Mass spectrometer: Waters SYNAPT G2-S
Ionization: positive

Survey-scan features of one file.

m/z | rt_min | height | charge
807.059 | 9.84 | 1.3e3 | -
806.493 | 9.84 | 9.6e2 | -
261.131 | 9.84 | 8.3e2 | -
199.180 | 9.98 | 1.5e3 | -
706.531 | 9.98 | 1.5e3 | -
282.221 | 9.98 | 1.5e3 | -
795.060 | 10.12 | 1.5e3 | -
759.503 | 10.12 | 1.2e3 | -
783.065 | 10.12 | 1.2e3 | -
759.629 | 10.12 | 1.1e3 | 2
759.994 | 10.12 | 9.2e2 | -
759.747 | 10.12 | 6.3e2 | -
791.546 | 10.12 | 5.4e2 | -
759.944 | 10.12 | 5.4e2 | -
759.155 | 10.12 | 4.9e2 | 2
758.780 | 10.12 | 4.8e2 | 3
760.140 | 10.12 | 3.6e2 | -
760.169 | 10.18 | 9.8e2 | -
760.057 | 10.18 | 9.5e2 | -
759.420 | 10.18 | 9.4e2 | -
758.477 | 10.18 | 8.3e2 | 1
758.643 | 10.18 | 6.6e2 | -
760.030 | 10.18 | 5.8e2 | -
789.044 | 10.18 | 4.7e2 | -
781.990 | 10.24 | 6.6e2 | -
782.160 | 10.24 | 6.4e2 | -
781.854 | 10.24 | 5.4e2 | -
759.205 | 10.24 | 4.9e2 | -
645.594 | 10.24 | 4.9e2 | -
760.329 | 10.24 | 3.9e2 | -
793.543 | 10.32 | 1.3e3 | -
829.528 | 10.32 | 6.3e2 | -
814.611 | 10.32 | 4.9e2 | -
840.532 | 10.32 | 3.5e2 | -
810.516 | 10.38 | 9.4e2 | -
760.017 | 10.38 | 6.6e2 | -
759.964 | 10.38 | 5.4e2 | -
789.538 | 10.46 | 8.3e2 | -
735.547 | 10.46 | 7.0e2 | -
836.538 | 10.46 | 4.9e2 | -
133.077 | 10.46 | 3.7e2 | -
687.543 | 10.52 | 5.5e2 | -
762.511 | 10.52 | 4.7e2 | -
139.123 | 10.52 | 4.5e2 | -
114.091 | 10.52 | 4.1e2 | -
744.569 | 10.60 | 8.1e2 | -
750.671 | 10.60 | 8.0e2 | -
814.546 | 10.60 | 8.0e2 | -
166.097 | 10.60 | 6.5e2 | -
137.046 | 10.60 | 3.8e2 | -
421.230 | 10.60 | 3.6e2 | -
125.107 | 10.66 | 1.4e3 | -
243.119 | 10.66 | 8.4e2 | -
165.113 | 10.66 | 5.9e2 | -
149.082 | 10.66 | 5.7e2 | -
271.188 | 10.66 | 4.8e2 | -
139.098 | 10.66 | 4.7e2 | -
811.604 | 10.72 | 1.5e3 | -
751.673 | 10.72 | 7.4e2 | -
750.658 | 10.72 | 4.6e2 | -
165.103 | 10.72 | 3.0e2 | -
174.128 | 10.80 | 1.3e3 | -
125.091 | 10.80 | 7.3e2 | -
629.438 | 10.80 | 5.9e2 | -
192.138 | 10.80 | 5.0e2 | -
337.233 | 10.80 | 3.7e2 | -
123.092 | 10.85 | 1.4e3 | -
796.579 | 10.85 | 1.4e3 | 1
273.094 | 10.85 | 1.2e3 | -
834.534 | 10.85 | 7.1e2 | -
621.370 | 10.85 | 5.9e2 | -
643.522 | 10.85 | 5.3e2 | -
226.159 | 10.85 | 4.5e2 | -
332.330 | 10.85 | 4.4e2 | -
187.094 | 10.85 | 4.2e2 | -
797.571 | 10.85 | 3.9e2 | -
104.071 | 10.85 | 3.1e2 | -
818.567 | 10.93 | 1.1e3 | 1
137.107 | 10.93 | 1.1e3 | -
794.598 | 10.93 | 1.0e3 | -
808.585 | 10.93 | 9.1e2 | -
710.641 | 10.93 | 8.3e2 | -
743.572 | 10.93 | 7.7e2 | -
233.078 | 10.93 | 7.5e2 | -
803.539 | 10.93 | 7.5e2 | -
497.275 | 10.93 | 6.9e2 | -
331.208 | 10.93 | 4.9e2 | -
552.406 | 10.93 | 4.3e2 | -
823.548 | 10.99 | 1.3e3 | -
816.566 | 10.99 | 9.0e2 | -
360.244 | 10.99 | 7.7e2 | -
315.177 | 10.99 | 7.5e2 | -
109.076 | 10.99 | 7.1e2 | -
820.539 | 10.99 | 6.8e2 | -
795.522 | 10.99 | 6.4e2 | -
671.571 | 10.99 | 4.3e2 | -
842.525 | 10.99 | 3.5e2 | -
715.486 | 11.07 | 1.1e3 | -
838.555 | 11.07 | 1.0e3 | -
790.558 | 11.07 | 9.5e2 | -
687.565 | 11.07 | 9.1e2 | -
645.418 | 11.07 | 8.7e2 | -
163.098 | 11.07 | 8.1e2 | -
150.103 | 11.07 | 6.2e2 | -
215.090 | 11.07 | 5.4e2 | -
189.114 | 11.07 | 5.0e2 | -
722.642 | 11.07 | 4.9e2 | -
218.108 | 11.07 | 4.8e2 | -
152.082 | 11.07 | 4.2e2 | -
772.542 | 11.07 | 4.1e2 | -
285.203 | 11.07 | 4.1e2 | -
824.531 | 11.13 | 1.3e3 | -
766.538 | 11.13 | 9.0e2 | -
798.506 | 11.13 | 5.9e2 | -
803.524 | 11.13 | 5.6e2 | -
164.118 | 11.13 | 5.1e2 | -
840.567 | 11.13 | 5.0e2 | -
149.107 | 11.13 | 4.7e2 | -
193.132 | 11.13 | 4.3e2 | -
816.582 | 11.13 | 4.0e2 | -
370.352 | 11.13 | 3.6e2 | -
150.128 | 11.13 | 3.5e2 | -
355.283 | 11.13 | 2.9e2 | -
824.518 | 11.19 | 1.3e3 | -
457.269 | 11.19 | 1.3e3 | -
786.583 | 11.19 | 1.0e3 | -
365.131 | 11.19 | 9.8e2 | -
301.074 | 11.19 | 6.3e2 | -
301.161 | 11.19 | 6.0e2 | -
227.125 | 11.19 | 5.0e2 | -
191.129 | 11.19 | 4.3e2 | -
138.103 | 11.27 | 9.9e2 | -
405.171 | 11.27 | 5.9e2 | -
728.544 | 11.27 | 5.4e2 | -
177.113 | 11.27 | 5.4e2 | -
151.086 | 11.27 | 4.4e2 | -
250.177 | 11.27 | 4.3e2 | -
751.679 | 11.27 | 4.1e2 | -
822.551 | 11.33 | 1.5e3 | -
734.640 | 11.33 | 7.8e2 | -
245.099 | 11.33 | 6.9e2 | -
727.544 | 11.33 | 6.5e2 | -
703.571 | 11.33 | 5.2e2 | -
688.566 | 11.33 | 5.1e2 | -
701.526 | 11.33 | 5.0e2 | -
134.071 | 11.33 | 4.7e2 | -
383.324 | 11.33 | 4.7e2 | -
231.121 | 11.33 | 4.6e2 | -
687.541 | 11.33 | 3.7e2 | -
242.925 | 11.33 | 3.3e2 | -
110.071 | 11.40 | 8.5e2 | -
335.124 | 11.40 | 8.1e2 | -
711.564 | 11.40 | 7.3e2 | -
201.073 | 11.40 | 6.9e2 | -
836.516 | 11.40 | 6.8e2 | -
712.564 | 11.40 | 6.6e2 | -
377.119 | 11.40 | 6.1e2 | -
152.118 | 11.40 | 5.5e2 | -
157.085 | 11.40 | 4.8e2 | -
808.557 | 11.40 | 4.6e2 | -
652.514 | 11.40 | 4.5e2 | -
165.139 | 11.40 | 4.3e2 | -
158.964 | 11.40 | 3.5e2 | -
521.361 | 11.40 | 2.7e2 | -
782.567 | 11.46 | 1.1e3 | -
301.139 | 11.46 | 5.4e2 | -
125.071 | 11.46 | 5.2e2 | -
192.112 | 11.46 | 3.8e2 | -
155.154 | 11.46 | 3.4e2 | -
185.115 | 11.54 | 1.4e3 | -
743.521 | 11.54 | 1.0e3 | -
158.097 | 11.54 | 1.0e3 | -
810.505 | 11.54 | 5.5e2 | -
666.491 | 11.54 | 5.1e2 | -
289.124 | 11.54 | 4.7e2 | -
151.123 | 11.54 | 4.4e2 | -
166.108 | 11.54 | 4.3e2 | -
178.133 | 11.54 | 4.1e2 | -
285.131 | 11.54 | 3.7e2 | -
135.091 | 11.54 | 3.5e2 | -
245.136 | 11.54 | 3.2e2 | -
103.076 | 11.54 | 2.9e2 | -
496.338 | 11.54 | 2.9e2 | -
133.075 | 11.54 | 2.6e2 | -
629.447 | 11.60 | 1.3e3 | -
785.591 | 11.60 | 1.1e3 | -
213.110 | 11.60 | 1.0e3 | -
257.135 | 11.60 | 1.0e3 | -
239.088 | 11.60 | 6.1e2 | -
189.113 | 11.60 | 4.8e2 | -
368.423 | 11.60 | 4.1e2 | -
332.329 | 11.60 | 3.2e2 | -
333.094 | 11.66 | 5.6e2 | -
107.061 | 11.66 | 4.5e2 | -
837.516 | 11.66 | 4.0e2 | -
153.102 | 11.66 | 3.9e2 | -
151.098 | 11.66 | 3.7e2 | -
845.504 | 11.74 | 1.5e3 | -
764.507 | 11.74 | 9.6e2 | 1
689.512 | 11.74 | 8.1e2 | 1
